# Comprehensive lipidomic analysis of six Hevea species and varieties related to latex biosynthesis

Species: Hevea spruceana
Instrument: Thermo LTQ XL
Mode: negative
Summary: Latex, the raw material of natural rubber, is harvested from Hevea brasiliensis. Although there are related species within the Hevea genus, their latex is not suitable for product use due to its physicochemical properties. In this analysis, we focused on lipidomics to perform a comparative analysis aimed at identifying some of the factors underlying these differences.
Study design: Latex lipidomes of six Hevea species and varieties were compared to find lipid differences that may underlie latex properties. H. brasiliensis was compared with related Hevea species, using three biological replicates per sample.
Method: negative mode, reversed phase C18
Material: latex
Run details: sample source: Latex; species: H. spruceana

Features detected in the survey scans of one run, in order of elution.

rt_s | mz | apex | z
9 | 250.2 | 3.1e3 | -
11 | 247.3 | 1.4e3 | -
15 | 544.1 | 2.1e3 | -
16 | 1262.7 | 2.0e3 | -
26 | 1190.6 | 2.5e3 | -
28 | 233.2 | 6.4e3 | -
30 | 1122.3 | 3.1e3 | -
30 | 880.4 | 3.0e3 | -
31 | 501.1 | 6.6e3 | -
33 | 250.1 | 2.3e3 | -
35 | 210.9 | 3.0e3 | -
35 | 1122.3 | 2.7e3 | -
35 | 502.1 | 2.6e3 | -
47 | 233.2 | 6.3e3 | -
48 | 1262.7 | 3.1e3 | -
48 | 210.9 | 2.2e3 | -
56 | 249.1 | 1.4e4 | -
56 | 425.1 | 2.6e3 | -
57 | 544.1 | 2.6e3 | -
64 | 543.1 | 8.5e3 | -
70 | 415.1 | 2.8e3 | -
73 | 501.1 | 1.5e4 | 1
73 | 1122.3 | 3.1e3 | -
81 | 249.1 | 1.5e4 | -
86 | 233.2 | 6.4e3 | -
86 | 540.3 | 4.0e3 | -
87 | 880.4 | 2.1e3 | -
92 | 250.1 | 3.5e3 | -
95 | 502.1 | 3.5e3 | -
99 | 233.2 | 7.2e3 | -
101 | 211.0 | 3.3e3 | -
109 | 880.4 | 2.3e3 | -
113 | 329.2 | 3.2e3 | -
117 | 1190.6 | 2.0e3 | -
120 | 211.0 | 3.0e3 | -
120 | 1305.3 | 1.9e3 | -
121 | 425.1 | 2.7e3 | -
126 | 502.1 | 2.5e3 | -
135 | 249.1 | 1.3e4 | -
139 | 880.4 | 1.9e3 | -
